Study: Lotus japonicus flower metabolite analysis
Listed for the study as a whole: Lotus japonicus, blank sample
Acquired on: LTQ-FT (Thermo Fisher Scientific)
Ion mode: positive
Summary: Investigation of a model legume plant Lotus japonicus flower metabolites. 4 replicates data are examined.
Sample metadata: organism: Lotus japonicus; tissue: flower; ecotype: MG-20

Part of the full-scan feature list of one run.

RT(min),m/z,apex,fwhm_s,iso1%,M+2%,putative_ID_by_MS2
17.62,224.184,9.3e4,2,-,-,
17.62,240.181,1.0e5,29,-,-,
17.68,342.142,9.7e4,2,-,-,
17.73,311.069,1.8e5,3,-,-,
17.73,454.171,1.2e5,10,23,-,
17.73,599.160,9.7e4,7,23,-,
17.75,249.207,8.1e4,3,-,-,
17.76,289.092,1.1e5,12,12,-,
17.78,289.086,1.4e5,2,-,-,
17.85,212.148,1.2e5,2,-,-,
17.94,337.161,7.4e4,25,15,-,
17.95,279.155,3.3e5,14,-,-,
17.95,266.233,9.3e4,72,-,-,
17.98,365.192,6.9e4,21,-,-,
18.09,439.193,2.5e5,13,21,-,
18.09,587.246,8.1e4,9,32,-,
18.12,538.262,8.6e4,12,-,-,
18.19,667.747,1.4e5,20,-,-,
18.20,305.171,4.6e5,24,-,-,
18.20,278.143,4.6e5,21,-,-,
18.20,541.202,3.9e5,24,24,-,
18.22,536.246,2.6e6,18,22,-,
18.22,519.220,5.5e5,16,23,-,
18.23,797.301,1.2e5,18,44,-,
18.23,1054.963,8.0e4,12,36,-,
18.24,277.139,3.8e6,21,-,-,
18.25,279.156,2.8e5,3,-,-,
18.25,797.803,8.8e4,19,57,-,
18.25,301.140,7.7e4,22,-,-,
18.27,538.193,8.5e4,22,-,-,
18.28,668.249,9.9e4,19,-,-,
18.28,1054.463,9.0e4,12,91,-,
18.29,260.113,1.1e5,23,-,-,
18.29,538.252,9.9e4,15,-,-,
18.32,282.095,5.6e5,14,-,-,
18.33,675.731,8.1e4,5,-,-,
18.34,279.143,1.5e5,2,-,-,
18.48,279.142,1.1e5,3,-,-,
18.54,342.176,1.4e5,11,13,-,
18.55,240.180,2.2e5,2,-,-,
18.60,294.264,1.8e5,18,16,-,
18.64,249.206,7.4e4,15,-,-,
18.71,282.095,6.9e5,6,-,-,
18.72,224.184,9.8e4,3,-,-,
18.74,797.300,9.9e4,9,-,-,
18.75,538.694,1.3e5,14,-,-,
18.79,298.070,6.8e4,9,-,-,
18.79,797.801,6.8e4,8,-,-,
18.87,536.246,3.5e6,23,24,-,
18.87,519.219,2.7e6,17,25,4,
18.87,422.166,8.9e4,13,-,-,
18.88,277.139,7.3e6,24,12,-,
18.88,305.171,7.2e5,26,-,-,
18.90,301.139,1.2e5,26,-,-,
18.92,306.174,9.9e4,26,-,-,
18.94,538.251,1.5e5,21,-,-,
18.94,1054.458,9.9e4,17,-,-,
18.98,279.144,1.8e5,2,-,-,
18.98,278.137,7.5e4,18,-,-,
19.00,260.113,1.6e6,14,-,-,
19.00,542.205,1.2e5,13,-,-,
19.03,261.116,1.7e5,16,-,-,
19.07,667.747,1.2e5,11,68,-,
19.07,546.179,6.8e4,5,-,-,
19.08,538.193,2.3e5,13,56,-,
19.09,541.201,3.8e5,31,-,-,
19.09,797.300,1.2e5,8,64,-,
19.12,409.181,7.1e4,2,-,-,
19.16,298.069,1.1e5,10,-,-,
19.47,240.181,1.5e5,3,-,-,
19.64,441.208,8.9e4,12,18,-,
19.66,278.136,1.1e5,2,-,-,
19.82,279.155,7.7e4,6,-,-,
19.85,240.181,1.2e5,2,-,-,
20.05,282.095,1.0e5,4,-,-,
20.17,294.264,2.1e5,114,-,-,
20.19,266.233,9.1e4,153,-,-,
20.28,441.208,1.1e5,11,20,-,
20.49,252.217,7.3e4,99,-,-,
20.55,595.146,7.0e4,16,33,-,
20.61,439.193,8.5e4,11,-,-,
20.66,282.095,6.9e4,2,-,-,
20.89,285.210,1.0e5,21,-,-,
20.93,239.148,1.1e5,9,-,-,
20.99,256.175,1.3e5,41,-,-,
20.99,381.202,6.8e4,13,-,-,
21.00,360.238,2.8e5,12,20,-,
21.05,261.132,1.5e5,3,-,-,
21.23,261.129,9.9e4,2,-,-,
21.28,284.207,4.7e5,44,-,-,
21.42,239.148,1.0e5,2,-,-,
21.54,266.233,8.3e4,8,-,-,
21.60,673.789,7.1e4,10,-,-,
21.63,803.849,1.4e5,25,-,-,
21.63,680.772,7.5e4,9,-,-,
21.64,542.224,1.4e5,26,49,-,
21.64,673.288,1.4e5,26,-,-,
21.64,550.211,7.8e4,9,-,-,
21.66,249.207,7.7e4,2,-,-,
21.68,540.263,2.3e5,7,-,-,
21.68,281.159,8.6e4,21,-,-,
21.70,542.283,8.1e4,18,-,-,
21.71,523.250,5.7e6,14,23,4,
21.71,280.154,6.8e4,10,-,-,
21.72,279.155,6.4e6,21,-,-,
21.72,424.182,2.9e5,13,-,-,
21.73,307.186,6.4e5,26,17,-,
21.76,262.128,6.5e5,22,14,-,
21.76,303.155,4.3e5,29,-,-,
21.77,284.111,1.1e6,2,-,-,
21.77,524.240,1.5e5,13,-,-,
21.77,521.235,8.5e4,19,-,-,
21.78,540.277,2.2e6,19,22,-,
21.78,279.151,5.2e5,6,-,-,
21.83,803.347,1.7e5,26,-,-,
21.84,280.159,1.2e6,18,-,-,
21.85,263.132,7.1e4,16,-,-,
21.86,546.236,6.8e4,15,-,-,
21.88,672.786,2.2e5,26,-,-,
21.88,540.263,1.8e5,4,25,-,
21.88,680.772,7.8e4,13,56,-,
21.89,545.233,3.1e5,28,-,-,
21.89,380.192,2.4e5,8,17,-,
21.90,1193.589,8.0e4,2,-,-,
21.92,249.206,9.2e4,6,-,-,
21.92,385.147,8.9e4,8,-,-,
22.02,307.179,1.1e5,2,-,-,
22.04,409.182,1.4e5,9,-,-,
22.10,280.155,3.5e5,3,-,-,
22.10,441.208,2.5e5,12,20,-,
22.12,284.206,3.3e5,3,-,-,
22.18,280.150,3.0e5,2,-,-,
22.25,240.180,8.0e4,4,-,-,
22.42,284.109,2.6e5,2,-,-,
22.43,260.113,3.0e5,2,-,-,
22.45,240.181,6.8e4,2,-,-,
22.49,256.175,1.1e5,2,-,-,
22.64,356.192,1.3e5,9,14,-,
22.69,411.197,7.3e5,10,17,2,
22.69,416.153,1.5e5,12,17,-,
22.70,804.363,9.9e4,6,38,-,
22.81,240.180,7.1e4,4,-,-,
22.89,474.174,1.6e5,10,-,-,
22.92,284.109,2.0e5,2,-,-,
22.96,441.208,1.9e5,10,17,-,
23.00,789.211,1.6e5,9,37,10,
23.02,279.150,8.3e5,2,-,-,
23.02,284.112,3.0e5,2,-,-,
23.03,240.181,9.8e4,4,-,-,
23.04,280.154,9.8e4,2,-,-,
23.05,382.207,2.2e5,10,16,-,
23.13,240.181,7.8e4,2,-,-,
23.18,278.144,6.9e4,2,-,-,
23.27,284.109,2.0e5,2,-,-,
23.27,789.211,3.4e5,8,37,10,
23.36,252.217,1.0e5,24,28,-,
23.46,279.152,4.5e5,2,-,-,
23.54,305.171,2.0e5,2,-,-,
23.58,283.175,1.3e5,17,-,-,
23.59,300.202,4.1e5,23,-,-,
23.63,329.236,1.3e5,20,-,-,
23.63,522.182,1.3e5,8,25,-,
23.64,356.155,8.0e4,10,24,-,
23.67,328.233,8.2e5,21,-,-,
23.69,301.138,2.0e5,3,-,-,
23.70,279.150,3.9e5,4,-,-,
23.72,305.171,1.6e5,3,-,-,
23.74,284.177,1.1e5,2,-,-,
23.75,301.141,2.0e5,2,-,-,
23.78,205.097,2.0e6,1,-,-,
23.85,205.096,6.7e6,3,-,-,
23.86,305.169,1.2e5,2,-,-,
23.86,409.187,8.0e5,11,24,-,
23.86,246.124,6.8e4,11,-,-,
23.87,206.101,8.7e5,2,-,-,
23.88,466.219,9.8e4,14,-,-,
23.90,301.137,1.2e5,2,-,-,
23.91,464.203,7.9e4,14,-,-,
23.99,256.177,8.5e4,2,-,-,
24.03,240.182,7.4e4,2,-,-,
24.05,205.098,1.3e6,2,-,-,
24.08,305.157,6.9e4,2,-,-,
24.12,279.149,2.3e5,2,-,-,
24.13,205.099,3.1e5,2,-,-,
24.16,773.216,2.1e5,8,39,9,
24.19,205.097,1.4e5,3,-,-,
24.19,301.207,6.9e4,3,-,-,
24.25,240.182,7.5e4,2,-,-,
24.42,256.174,1.0e5,2,-,-,
24.48,773.216,6.2e5,9,36,10,
24.48,795.198,6.9e4,9,-,-,
24.49,773.189,8.2e4,5,-,-,
24.50,266.233,1.0e5,168,-,-,
24.51,331.103,6.8e4,6,-,-,
24.55,448.195,6.8e4,6,-,-,
24.59,224.187,1.1e5,2,-,-,
24.65,595.167,1.7e5,56,-,-,C27H31O15+
24.65,613.178,9.8e4,55,-,-,
24.92,382.171,6.9e4,9,18,-,
24.93,803.227,8.4e4,9,39,12,
25.07,312.165,9.4e4,10,13,-,
25.20,240.180,8.3e4,2,-,-,
25.39,579.151,1.1e5,11,-,-,
25.43,718.294,7.2e4,8,37,-,
25.52,284.207,1.5e5,95,-,-,
25.56,277.134,1.7e5,2,-,-,
25.65,363.140,3.4e5,14,-,-,
25.67,368.095,6.8e4,11,-,-,
25.71,349.184,1.3e5,9,-,-,
25.72,224.185,7.7e4,2,-,-,
25.73,372.260,8.1e5,13,13,-,
25.73,277.136,2.1e5,4,-,-,
25.74,313.161,8.0e4,11,15,-,
25.76,328.205,8.1e4,2,-,-,
25.76,344.228,7.0e5,15,14,-,
25.77,327.201,8.0e4,13,-,-,
25.93,328.205,1.3e5,2,-,-,
26.01,277.140,1.6e5,95,-,-,
26.02,284.202,1.3e5,4,-,-,
26.16,627.157,1.4e5,8,30,8,
26.47,368.096,2.1e5,10,-,-,
26.49,376.161,9.1e4,10,22,-,
26.50,368.089,1.8e5,3,-,-,
26.50,363.140,1.2e6,12,15,2,
26.50,708.248,3.1e5,9,30,8,
26.50,346.114,1.6e5,12,15,-,
26.50,713.204,7.7e4,10,32,-,
26.51,391.172,8.9e4,11,17,-,
26.51,786.170,8.7e4,7,30,-,
26.52,224.185,1.2e5,2,-,-,
26.54,266.233,1.1e5,124,-,-,
26.54,363.133,1.1e5,4,-,-,
26.55,256.174,8.2e4,2,-,-,
26.64,344.134,8.7e4,9,-,-,
26.65,252.217,8.0e4,62,-,-,
26.65,627.157,2.3e5,8,29,-,
26.65,434.203,1.5e5,11,21,-,
26.73,381.133,1.1e5,11,-,-,
26.74,224.186,9.2e4,2,-,-,
26.78,277.137,1.1e5,2,-,-,
26.79,789.212,1.4e5,7,36,10,
26.80,595.167,1.8e5,71,-,-,
26.87,264.144,5.9e5,12,12,-,
26.87,549.264,1.1e5,10,20,-,
26.88,286.126,2.3e5,8,-,-,
26.88,281.171,3.2e5,13,11,-,
26.88,309.202,6.7e4,13,-,-,
26.96,406.208,9.8e4,9,-,-,
26.99,240.182,6.8e4,2,-,-,
27.00,224.187,1.2e5,2,-,-,
27.00,613.178,9.3e4,59,32,-,
27.04,597.184,8.3e4,9,28,-,
27.06,800.185,7.8e4,8,36,-,
27.10,284.207,1.0e5,17,21,-,
27.13,384.223,7.9e4,9,16,-,
27.22,406.208,1.2e5,10,-,-,
27.23,300.202,9.5e4,4,-,-,
27.27,365.156,8.7e4,11,16,-,
27.27,286.126,7.0e4,11,-,-,
27.28,264.144,3.1e5,12,12,-,
27.28,281.171,1.2e5,12,10,-,
27.28,476.177,8.3e4,9,-,-,
27.32,294.259,2.3e5,2,-,-,
27.39,398.203,1.2e5,8,16,-,
27.61,416.286,3.1e5,9,-,-,
27.61,389.248,1.6e5,2,-,-,
27.63,388.254,5.1e5,11,16,-,
27.63,406.208,2.1e5,9,20,-,
27.65,611.162,1.5e5,7,28,-,
27.74,258.097,1.2e5,11,11,-,
27.74,498.162,6.9e4,9,-,-,
27.75,384.223,1.9e5,8,17,-,
27.76,416.277,8.0e4,2,-,-,
27.93,795.201,1.6e5,24,-,-,
27.93,773.217,2.9e6,20,37,10,
28.13,256.175,8.0e4,2,-,-,
28.23,240.180,7.8e4,2,-,-,
28.26,284.207,1.2e5,18,7,-,
28.33,406.208,1.6e5,9,18,-,
28.35,404.229,2.3e5,8,19,-,
28.38,344.133,7.5e4,2,-,-,
28.40,751.353,9.0e4,7,37,-,
28.42,370.112,3.5e5,13,-,-,
28.42,367.160,1.5e5,2,-,-,
28.44,240.182,7.7e4,2,-,-,
28.45,367.105,1.8e5,2,-,-,
28.45,224.184,9.7e4,2,-,-,
28.46,348.129,3.3e5,11,16,-,
28.46,393.187,2.6e5,11,-,-,
28.46,717.236,2.0e5,10,32,7,
28.47,365.156,3.0e6,12,15,-,
28.47,712.281,6.8e5,9,31,8,
28.60,611.163,5.3e5,8,29,7,
28.76,406.208,1.4e5,9,18,-,
28.90,845.238,2.5e5,9,40,12,
29.08,556.240,2.3e5,9,28,4,
29.09,365.156,1.9e5,11,-,-,
29.09,302.124,7.0e4,10,-,-,
29.20,460.313,9.4e4,11,23,-,
29.21,432.282,2.4e5,10,20,-,
29.27,460.219,5.3e5,10,21,-,
29.33,779.206,1.4e5,28,-,-,
29.36,252.217,6.9e4,23,-,-,
29.41,300.201,8.5e4,2,-,-,
29.41,802.283,7.7e4,24,-,-,
29.42,757.222,4.4e6,22,35,-,
29.45,759.230,4.4e5,22,21,-,
29.46,224.187,1.2e5,2,-,-,
29.51,370.172,2.3e5,12,14,-,
29.61,374.145,3.9e5,9,17,-,
29.70,743.206,1.8e5,9,36,10,
29.70,556.241,1.1e5,12,25,-,
29.76,238.071,9.1e4,2,-,-,
29.81,627.157,7.4e4,9,28,-,
29.92,370.171,1.5e5,11,15,-,
29.98,263.149,9.7e4,9,13,-,
30.01,908.248,9.2e4,9,56,15,
30.01,903.292,1.6e5,8,44,13,
30.01,886.265,1.5e5,7,39,14,
30.09,224.184,1.2e5,3,-,-,
30.09,284.207,1.2e5,40,-,-,
30.19,829.243,2.0e5,9,37,11,
30.27,503.081,1.0e5,5,14,-,
30.30,983.177,1.3e5,5,46,-,
30.31,252.217,7.6e4,40,-,-,
30.32,963.201,1.2e5,21,-,-,
30.34,249.206,1.1e5,59,-,-,
30.34,1441.297,8.5e4,19,74,-,
30.37,482.092,9.6e4,3,14,-,
30.44,481.098,3.3e6,20,24,4,
30.49,224.185,1.0e5,2,-,-,
30.50,319.046,8.9e4,13,-,-,
30.52,961.194,7.7e5,22,47,-,
30.55,224.187,1.1e5,2,-,-,
30.59,983.177,1.3e5,12,46,-,
30.63,476.308,9.2e4,9,-,-,
30.63,503.081,7.7e4,16,-,-,
30.73,503.070,1.3e5,2,-,-,
30.84,482.102,6.3e5,20,16,-,
30.89,481.098,2.7e6,20,-,-,
30.94,224.184,1.0e5,2,-,-,
30.97,961.194,5.1e5,20,45,15,
30.97,1441.296,1.1e5,18,75,39,
31.04,503.081,9.6e4,13,-,-,
31.14,595.168,1.1e5,8,31,-,
31.27,284.207,1.0e5,62,-,-,
31.43,843.259,1.1e5,9,41,11,
31.45,481.173,7.3e4,9,-,-,
31.47,480.170,3.2e5,9,-,-,
31.49,727.211,4.1e5,15,35,9,
31.59,657.169,2.3e5,16,31,8,
31.72,1221.324,1.7e5,8,61,25,
31.72,633.145,6.9e4,12,44,-,
31.73,611.163,1.0e6,11,30,7,
31.81,422.203,1.7e5,9,19,-,
31.86,843.259,1.2e5,8,39,12,
32.03,1243.307,7.3e4,11,-,-,
32.04,252.086,1.3e5,2,-,-,
32.08,611.163,1.7e6,11,30,6,
32.08,1221.324,3.4e5,10,58,24,
32.09,612.149,7.5e4,5,-,-,
32.11,633.146,8.1e4,14,26,-,
32.14,727.212,1.1e5,8,36,9,
32.15,240.182,7.1e4,2,-,-,
32.15,480.170,1.7e5,7,23,-,
32.19,1075.264,1.1e5,7,58,-,
32.25,465.104,2.3e6,11,23,4,
32.25,948.237,9.5e4,10,-,-,
32.27,929.205,1.5e5,9,48,-,
32.28,946.231,6.5e5,10,46,-,
32.28,951.187,1.9e5,10,44,15,
32.35,487.086,1.5e5,14,-,-,
32.35,799.234,6.8e4,7,42,-,
32.48,451.088,6.7e5,10,22,4,
32.52,1094.272,8.4e4,8,55,21,
32.53,1077.244,6.9e4,10,45,-,
32.55,1252.347,1.3e5,1,-,-,
32.55,266.233,1.4e5,382,-,-,
32.59,628.162,5.7e5,15,24,-,
32.59,1270.345,2.1e5,12,58,-,
32.60,1253.317,1.6e5,12,62,26,
32.62,627.158,2.0e6,15,-,-,
32.63,642.206,8.6e4,10,30,-,
32.64,649.141,1.0e5,18,-,-,
32.69,445.135,1.1e5,10,22,-,
32.70,462.162,2.2e5,11,22,-,
32.96,680.251,1.2e5,8,34,-,
33.06,655.189,8.5e4,8,27,-,
33.21,487.071,1.0e5,3,-,-,
33.21,487.086,9.1e4,12,21,-,
33.26,946.231,2.3e5,9,-,-,
33.27,465.104,2.1e6,10,23,3,
33.27,951.186,1.6e5,9,45,14,
33.27,929.204,1.2e5,8,45,-,
33.29,947.234,1.1e5,9,32,-,
33.35,1076.296,2.0e5,6,56,24,
33.36,224.185,1.3e5,2,-,-,
33.37,249.206,1.1e5,48,-,-,
33.40,617.150,9.2e4,12,-,-,
33.40,207.158,6.9e4,2,-,-,
